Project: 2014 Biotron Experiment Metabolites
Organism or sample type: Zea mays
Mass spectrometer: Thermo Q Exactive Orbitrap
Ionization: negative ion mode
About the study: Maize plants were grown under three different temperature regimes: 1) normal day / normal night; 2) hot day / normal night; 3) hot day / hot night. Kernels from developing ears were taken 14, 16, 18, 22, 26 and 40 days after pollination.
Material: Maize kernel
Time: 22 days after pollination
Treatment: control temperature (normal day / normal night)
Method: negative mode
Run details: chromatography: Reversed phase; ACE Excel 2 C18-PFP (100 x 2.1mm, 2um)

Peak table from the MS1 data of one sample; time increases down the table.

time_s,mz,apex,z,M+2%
68,133.0474,1.1e5,-,-
68,555.0695,4.4e4,-,-
68,815.2649,3.8e4,-,-
68,133.0540,2.3e5,-,-
68,132.9817,1.2e5,-,-
68,320.9544,9.8e4,-,-
68,647.0994,9.6e4,-,-
68,291.0218,8.2e4,-,-
68,695.1254,4.4e4,-,-
68,477.0365,4.0e4,-,-
68,664.1591,3.9e4,-,-
68,561.0834,3.2e4,-,-
69,71.0131,2.5e5,-,-
69,123.0087,7.3e4,-,-
69,539.0540,6.0e4,-,-
69,439.0042,4.9e4,-,-
69,343.0386,4.4e4,-,-
69,163.0249,4.2e4,-,-
69,387.3132,4.1e4,-,-
69,180.0159,4.0e4,-,-
69,907.2143,3.0e4,-,-
69,132.9749,1.7e5,-,-
69,607.1729,1.2e5,-,-
69,194.9413,9.7e4,-,-
69,479.0318,7.6e4,-,-
69,112.0402,5.3e4,-,-
69,96.0087,4.7e4,-,-
69,481.9762,4.1e4,-,-
69,290.0205,2.6e5,-,-
69,173.0454,1.1e5,-,-
69,202.0050,1.1e5,-,-
69,310.9519,7.6e4,-,-
69,176.9782,1.3e5,-,-
69,445.0204,6.2e4,-,-
69,193.0237,4.1e4,-,-
69,274.9552,4.1e4,-,-
69,687.1253,3.3e4,-,-
69,273.0019,3.2e4,-,-
70,252.9633,2.2e5,-,-
70,196.9843,1.7e5,-,-
70,768.1365,8.9e4,-,-
70,132.9829,6.4e4,-,-
70,477.0833,5.8e4,-,-
70,457.0501,5.4e4,-,-
70,217.0158,5.4e4,-,-
70,274.1043,4.9e4,-,-
70,312.0030,3.0e4,-,-
70,609.0893,5.8e4,-,-
70,627.0685,5.5e4,-,-
70,350.9874,4.6e4,-,-
70,127.0036,3.7e4,-,-
70,136.0149,3.3e4,-,-
70,216.9665,3.1e5,1,-
70,471.0649,7.9e4,-,-
70,317.0320,6.5e4,-,-
70,78.9584,5.6e4,-,-
70,579.0257,5.1e4,-,-
70,245.9944,5.0e4,-,-
70,212.9545,4.0e4,-,-
71,310.9992,2.4e5,-,-
71,71.0132,1.7e5,-,-
71,232.9385,1.7e5,-,-
71,347.0232,9.2e4,-,-
71,633.0879,6.0e4,-,-
71,219.0509,5.0e4,-,-
71,175.0497,4.7e4,-,-
71,116.0069,1.1e5,-,-
71,322.0440,1.0e5,-,-
71,326.9642,7.0e4,-,-
71,352.9412,5.6e4,-,-
71,342.9365,5.5e4,-,-
71,513.0599,4.0e4,-,-
71,629.1543,4.0e4,-,-
71,480.0770,3.4e4,-,-
71,387.3173,3.1e4,-,-
71,523.0895,3.2e5,1,-
71,154.9959,1.7e5,-,-
71,182.0460,5.7e4,-,-
71,115.0148,4.9e4,-,-
71,259.0067,3.3e4,-,-
71,238.9572,3.3e4,-,-
72,790.1176,4.9e4,-,-
72,356.9689,4.2e4,-,-
72,203.1035,3.9e4,-,-
72,260.9560,3.1e4,-,-
72,149.0089,1.2e5,-,-
72,159.0104,5.7e4,-,-
72,174.9629,3.1e4,-,-
72,589.0781,8.7e4,-,-
72,231.0315,5.4e4,-,-
72,350.9514,3.1e4,-,-
73,284.9533,1.3e5,-,-
73,591.0773,4.0e4,-,-
73,509.0200,3.7e4,-,-
73,491.1612,4.3e4,-,-
73,304.0338,3.8e4,-,-
73,98.9555,3.1e4,-,-
73,103.0033,8.8e4,-,-
73,134.8649,5.4e4,-,-
73,78.9584,3.8e4,-,-
74,223.9869,3.1e4,-,-
74,245.0272,1.3e5,-,-
74,499.1291,8.0e4,-,-
74,186.9859,5.8e4,-,-
74,157.0253,4.0e4,-,-
74,142.9960,5.1e4,-,-
74,300.9260,4.8e4,-,-
74,135.0299,3.5e4,-,-
74,213.0017,3.5e4,-,-
75,187.0356,3.7e5,-,-
75,118.9984,3.3e5,-,-
75,404.1039,8.3e4,-,-
75,132.9747,5.4e4,-,-
75,439.1202,3.3e4,-,-
75,132.8677,8.9e4,-,-
75,121.0295,3.6e4,-,-
75,494.0097,3.3e4,-,-
75,305.0115,8.0e4,-,-
75,610.0568,8.0e4,-,-
75,255.0234,3.8e4,-,-
76,96.9597,4.2e5,-,-
76,78.9583,3.3e4,-,-
76,290.9711,1.0e5,-,-
76,448.0038,8.0e4,-,-
76,130.0145,3.4e4,-,-
76,188.0392,3.2e4,-,-
76,353.0104,1.0e5,-,-
76,134.9933,3.3e4,-,-
77,132.9966,4.6e4,-,-
77,173.0090,1.6e5,-,-
77,304.9829,1.5e5,-,-
77,351.0569,9.4e4,-,-
77,232.9831,8.6e4,-,-
77,111.0085,7.9e4,-,-
77,274.9492,7.8e4,-,-
77,266.9733,5.7e4,-,-
77,354.9891,3.3e4,-,-
77,343.1244,3.3e4,-,-
78,287.0015,2.6e5,1,-
78,90.0272,9.1e4,-,-
78,178.9938,5.1e4,-,-
78,272.9923,4.4e4,-,-
78,129.0169,3.6e4,-,-
78,265.0201,4.0e5,1,-
78,174.0167,1.7e5,-,-
78,224.9989,1.2e5,-,-
78,332.9816,1.1e5,-,-
78,208.9373,4.1e4,-,-
78,373.0381,1.2e5,1,-
78,294.9735,4.4e4,-,-
78,127.0037,4.3e4,-,-
78,256.9367,3.9e4,-,-
78,228.9933,3.1e4,-,-
79,371.1188,9.4e4,-,-
79,286.9692,7.9e4,-,-
79,219.0141,7.8e4,-,-
79,587.0299,6.9e4,-,-
79,226.9961,6.9e4,-,-
79,188.9492,6.7e4,-,-
79,394.9517,4.0e4,-,-
79,203.0167,3.9e4,-,-
79,273.0425,3.7e4,-,-
79,267.0098,3.6e4,-,-
79,139.0147,3.2e4,-,-
79,75.0081,3.0e5,-,-
79,287.0383,1.3e5,-,-
79,201.0374,9.0e4,-,-
79,111.0085,7.4e4,-,-
79,196.9568,6.9e4,-,-
79,146.9829,6.9e4,-,-
79,155.0096,6.8e4,-,-
79,372.9697,5.5e4,-,-
79,238.9949,5.2e4,-,-
79,208.9829,3.8e4,-,-
79,129.0193,1.2e5,-,-
79,604.0702,7.1e4,-,-
79,294.9831,7.0e4,-,-
79,499.0603,7.0e4,-,-
79,424.9770,6.2e4,-,-
79,521.0419,3.9e4,-,-
79,263.0405,3.1e4,-,-
80,218.9818,1.9e5,-,-
80,269.0879,7.3e4,-,-
80,142.9984,6.7e4,-,-
80,292.9863,4.5e4,-,-
80,187.0416,4.3e4,-,-
80,152.9948,3.5e4,-,-
80,271.1035,5.6e4,-,-
80,133.0102,5.2e4,-,-
81,435.0059,7.4e4,-,-
81,413.0239,6.6e4,-,-
81,479.0315,5.5e4,-,-
81,78.9585,4.1e4,-,-
81,391.0157,3.1e5,1,-
81,412.9983,9.6e4,-,-
81,345.0101,7.8e4,-,-
81,158.0457,5.9e4,-,-
82,127.0035,3.4e4,-,-
82,145.0140,1.8e5,-,-
82,164.9473,1.3e5,-,-
